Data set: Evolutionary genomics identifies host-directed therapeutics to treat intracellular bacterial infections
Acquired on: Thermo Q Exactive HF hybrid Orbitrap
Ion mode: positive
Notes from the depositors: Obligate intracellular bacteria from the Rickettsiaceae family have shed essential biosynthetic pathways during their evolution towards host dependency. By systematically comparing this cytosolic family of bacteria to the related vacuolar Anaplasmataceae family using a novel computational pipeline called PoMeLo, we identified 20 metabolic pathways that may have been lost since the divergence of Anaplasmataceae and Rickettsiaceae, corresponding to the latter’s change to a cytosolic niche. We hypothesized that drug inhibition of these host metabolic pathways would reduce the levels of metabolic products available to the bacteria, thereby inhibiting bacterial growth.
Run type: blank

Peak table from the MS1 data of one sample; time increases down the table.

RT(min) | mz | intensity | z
2.01 | 341.2664 | 1.3e5 | 1
2.01 | 430.3895 | 1.3e5 | 1
2.01 | 297.2402 | 1.1e5 | -
2.01 | 427.4260 | 9.4e4 | 1
2.01 | 263.1577 | 8.7e4 | -
2.01 | 455.4573 | 2.3e5 | 1
2.01 | 319.2997 | 1.0e5 | 1
2.01 | 392.2911 | 9.1e4 | -
2.01 | 370.3317 | 8.8e4 | -
2.01 | 337.3294 | 3.8e5 | 1
2.02 | 637.4274 | 3.4e5 | -
2.03 | 842.0875 | 8.3e4 | -
2.04 | 297.3265 | 1.9e5 | 1
2.05 | 666.4345 | 9.8e4 | 1
2.06 | 415.3895 | 2.2e5 | 1
2.06 | 471.4523 | 8.4e4 | -
2.07 | 392.3135 | 1.8e5 | 1
2.07 | 457.4364 | 8.2e4 | -
2.09 | 463.1307 | 9.0e4 | 1
2.12 | 440.4294 | 1.8e5 | -
2.12 | 425.4102 | 8.5e4 | -
2.12 | 396.3587 | 1.6e5 | -
2.13 | 453.4416 | 4.1e5 | 1
2.13 | 335.2944 | 1.3e5 | 1
2.13 | 383.3633 | 7.8e4 | -
2.13 | 410.3742 | 3.7e5 | 1
2.14 | 403.3528 | 2.3e5 | 1
2.14 | 389.0089 | 1.6e5 | -
2.14 | 380.2772 | 1.4e5 | 1
2.15 | 387.0114 | 3.1e5 | 1
2.23 | 380.2772 | 1.3e5 | -
2.23 | 416.3490 | 7.3e4 | -
2.24 | 403.3528 | 2.3e5 | -
2.25 | 300.2896 | 8.6e4 | 1
2.25 | 637.4944 | 7.4e4 | 1
2.27 | 439.3825 | 2.7e5 | -
2.27 | 311.2557 | 1.1e5 | -
2.28 | 399.3083 | 8.6e4 | -
2.28 | 378.3581 | 1.5e5 | -
2.28 | 309.3264 | 1.4e5 | 1
2.30 | 422.3842 | 1.7e5 | -
2.30 | 443.3345 | 7.5e4 | -
2.31 | 381.3365 | 1.2e5 | -
2.31 | 377.3262 | 1.5e5 | -
2.31 | 482.4570 | 7.6e4 | 1
2.32 | 468.4413 | 1.0e5 | 1
2.32 | 426.3939 | 9.4e4 | 1
2.32 | 350.3265 | 2.4e5 | -
2.32 | 333.3003 | 7.2e4 | -
2.33 | 666.4346 | 2.7e5 | 1
2.34 | 352.3210 | 2.8e5 | 1
2.35 | 314.2843 | 1.0e5 | -
2.39 | 594.4941 | 7.1e4 | 1
2.41 | 403.3529 | 2.3e5 | 1
2.41 | 380.2773 | 1.1e5 | -
2.42 | 526.3873 | 2.7e5 | 1
2.42 | 483.3195 | 8.4e4 | -
2.42 | 470.3244 | 3.7e5 | 1
2.42 | 512.3716 | 3.3e5 | 1
2.42 | 447.2484 | 2.5e5 | 1
2.42 | 425.2666 | 1.8e5 | 1
2.42 | 299.2581 | 1.3e5 | 1
2.43 | 448.3635 | 3.5e5 | 1
2.43 | 407.2558 | 3.2e5 | 1
2.43 | 374.3029 | 1.5e5 | -
2.43 | 490.4105 | 1.3e5 | -
2.43 | 461.3588 | 1.0e5 | 1
2.43 | 397.3789 | 9.7e4 | -
2.43 | 403.3054 | 9.5e4 | -
2.43 | 410.3741 | 8.3e4 | -
2.43 | 328.2846 | 7.0e4 | -
2.43 | 650.4397 | 1.3e5 | 1
2.43 | 333.3002 | 9.4e4 | -
2.43 | 434.3478 | 8.8e4 | 1
2.44 | 350.3265 | 1.6e5 | 1
2.44 | 504.4259 | 8.9e4 | -
2.45 | 360.3108 | 1.7e5 | -
2.45 | 390.3129 | 8.7e4 | 1
2.46 | 256.2635 | 1.3e5 | -
2.48 | 429.3684 | 8.4e4 | -
2.50 | 441.4417 | 9.6e4 | -
2.54 | 399.3946 | 1.3e5 | -
2.54 | 354.3365 | 3.1e5 | -
2.55 | 376.3186 | 2.1e5 | -
2.55 | 412.3902 | 9.7e4 | -
2.55 | 455.4573 | 7.0e4 | -
2.55 | 355.3404 | 8.6e4 | -
2.55 | 374.3027 | 7.7e4 | 1
2.58 | 270.3155 | 1.8e5 | 1
2.60 | 390.3365 | 7.1e4 | -
2.62 | 668.3479 | 3.8e5 | 1
2.62 | 710.3945 | 1.9e5 | 1
2.62 | 681.3435 | 1.4e5 | -
2.62 | 697.3602 | 8.3e4 | 1
2.63 | 659.2875 | 2.7e5 | 1
2.63 | 695.3592 | 1.4e5 | -
2.63 | 700.3145 | 7.5e4 | 1
2.66 | 301.7925 | 8.3e4 | -
2.67 | 395.3644 | 1.3e5 | 1
2.67 | 413.4101 | 7.9e4 | -
